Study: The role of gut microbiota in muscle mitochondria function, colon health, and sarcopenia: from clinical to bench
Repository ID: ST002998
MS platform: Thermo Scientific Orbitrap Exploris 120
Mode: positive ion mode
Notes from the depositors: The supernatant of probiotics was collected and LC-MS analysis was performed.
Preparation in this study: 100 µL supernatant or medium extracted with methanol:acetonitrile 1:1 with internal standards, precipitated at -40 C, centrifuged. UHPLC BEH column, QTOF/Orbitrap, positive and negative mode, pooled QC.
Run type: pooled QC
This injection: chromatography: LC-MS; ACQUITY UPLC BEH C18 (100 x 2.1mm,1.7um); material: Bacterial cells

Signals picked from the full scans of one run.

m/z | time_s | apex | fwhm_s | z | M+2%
173.1 | 244 | 8.5e5 | 3 | - | -
783.4 | 244 | 8.2e5 | 5 | 1 | 29
459.2 | 244 | 6.3e5 | 3 | - | -
401.2 | 244 | 6.1e5 | 3 | - | -
681.3 | 244 | 4.6e5 | 4 | 1 | -
262.1 | 245 | 3.4e6 | 7 | - | -
611.3 | 245 | 3.1e6 | 3 | - | -
678.3 | 245 | 2.3e6 | 3 | 1 | -
413.2 | 245 | 1.9e6 | 5 | - | -
611.8 | 245 | 1.7e6 | 3 | - | -
447.2 | 245 | 9.4e5 | 4 | - | -
530.2 | 245 | 8.0e5 | 4 | - | -
433.2 | 245 | 7.1e5 | 9 | - | -
922.4 | 245 | 5.7e5 | 4 | 1 | -
412.2 | 245 | 5.4e5 | 7 | - | -
646.3 | 246 | 7.0e6 | 5 | 1 | -
632.3 | 246 | 3.4e6 | 3 | 1 | 25
315.2 | 246 | 2.2e6 | 3 | - | -
844.4 | 246 | 2.0e6 | 3 | 1 | 13
394.1 | 246 | 4.7e5 | 3 | - | -
483.2 | 246 | 4.7e5 | 9 | - | -
465.2 | 246 | 2.6e6 | 3 | - | -
381.1 | 246 | 2.6e6 | 3 | 1 | -
464.2 | 246 | 2.5e6 | 3 | - | -
293.1 | 246 | 1.8e6 | 2 | - | -
278.1 | 246 | 1.6e6 | 3 | - | -
511.3 | 246 | 1.6e6 | 3 | - | -
575.3 | 246 | 1.5e6 | 3 | - | -
328.1 | 246 | 1.3e6 | 5 | - | -
296.1 | 246 | 1.3e6 | 4 | - | -
282.1 | 246 | 1.1e6 | 3 | 1 | -
798.3 | 246 | 9.8e5 | 3 | 1 | -
802.3 | 246 | 8.6e5 | 4 | 1 | -
316.1 | 246 | 8.4e5 | 3 | - | -
268.1 | 246 | 7.6e5 | 4 | - | -
667.4 | 246 | 7.2e5 | 5 | 1 | -
717.9 | 246 | 7.0e5 | 3 | 1 | -
431.2 | 246 | 6.8e5 | 3 | - | -
192.1 | 246 | 6.3e5 | 3 | - | -
264.1 | 246 | 4.8e5 | 4 | - | -
178.1 | 246 | 4.7e5 | 3 | - | -
532.2 | 247 | 1.6e6 | 3 | 1 | 26
568.3 | 247 | 1.3e6 | 6 | - | -
243.1 | 247 | 1.3e6 | 5 | - | -
724.9 | 247 | 1.3e6 | 3 | 1 | -
529.3 | 247 | 1.2e6 | 5 | - | -
718.3 | 247 | 5.2e5 | 8 | - | -
750.4 | 247 | 4.6e5 | 4 | - | -
244.1 | 248 | 7.2e6 | 5 | - | -
594.2 | 248 | 2.2e6 | 3 | 1 | -
558.2 | 248 | 2.1e6 | 3 | 1 | -
382.7 | 248 | 2.0e6 | 4 | - | -
724.4 | 248 | 1.7e6 | 3 | 1 | -
411.2 | 248 | 1.2e6 | 5 | - | -
383.2 | 248 | 1.1e6 | 3 | - | -
247.1 | 248 | 1.0e6 | 3 | - | -
501.2 | 248 | 1.0e6 | 3 | - | -
600.3 | 248 | 9.8e5 | 4 | - | -
341.2 | 248 | 6.9e5 | 5 | - | -
735.3 | 248 | 4.9e5 | 3 | - | -
719.3 | 248 | 4.8e5 | 3 | - | -
707.8 | 248 | 4.6e5 | 5 | - | -
764.4 | 248 | 6.2e6 | 3 | 1 | 13
477.2 | 248 | 4.8e6 | 3 | 1 | -
696.3 | 248 | 4.2e6 | 3 | 1 | 7
329.2 | 248 | 3.6e6 | 3 | 1 | 14
574.2 | 248 | 2.4e6 | 7 | - | -
504.2 | 248 | 1.9e6 | 3 | 1 | -
362.2 | 248 | 1.6e6 | 5 | - | -
649.8 | 248 | 1.6e6 | 4 | 1 | 13
572.3 | 248 | 1.5e6 | 4 | - | -
414.2 | 248 | 1.3e6 | 3 | - | -
440.2 | 248 | 9.3e5 | 3 | - | -
650.3 | 248 | 9.1e5 | 4 | 1 | -
572.8 | 248 | 8.3e5 | 4 | - | -
435.2 | 248 | 7.8e5 | 3 | - | -
518.2 | 248 | 7.8e5 | 13 | - | -
787.4 | 248 | 7.2e5 | 3 | - | -
560.2 | 248 | 7.1e5 | 3 | - | -
197.1 | 248 | 6.5e5 | 4 | - | -
1135.5 | 248 | 5.4e5 | 3 | 1 | -
650.8 | 248 | 5.3e5 | 5 | 1 | -
532.8 | 248 | 5.3e5 | 3 | - | -
708.3 | 248 | 4.7e5 | 3 | - | -
403.7 | 248 | 4.7e5 | 5 | - | -
657.8 | 249 | 3.4e6 | 4 | 1 | -
584.3 | 249 | 1.0e6 | 5 | - | -
879.4 | 249 | 7.8e5 | 3 | 1 | -
390.2 | 249 | 7.1e5 | 3 | - | -
761.3 | 249 | 6.7e5 | 4 | - | -
221.1 | 249 | 6.4e5 | 3 | - | -
509.3 | 249 | 5.8e5 | 4 | - | -
772.9 | 249 | 5.5e5 | 7 | - | -
629.4 | 249 | 5.2e5 | 4 | - | -
761.8 | 249 | 5.0e5 | 3 | - | -
474.2 | 249 | 4.7e5 | 11 | 1 | -
644.3 | 250 | 4.9e6 | 3 | 1 | -
463.2 | 250 | 1.8e6 | 3 | - | -
173.0 | 250 | 1.7e6 | 4 | - | -
801.4 | 250 | 1.0e6 | 4 | - | -
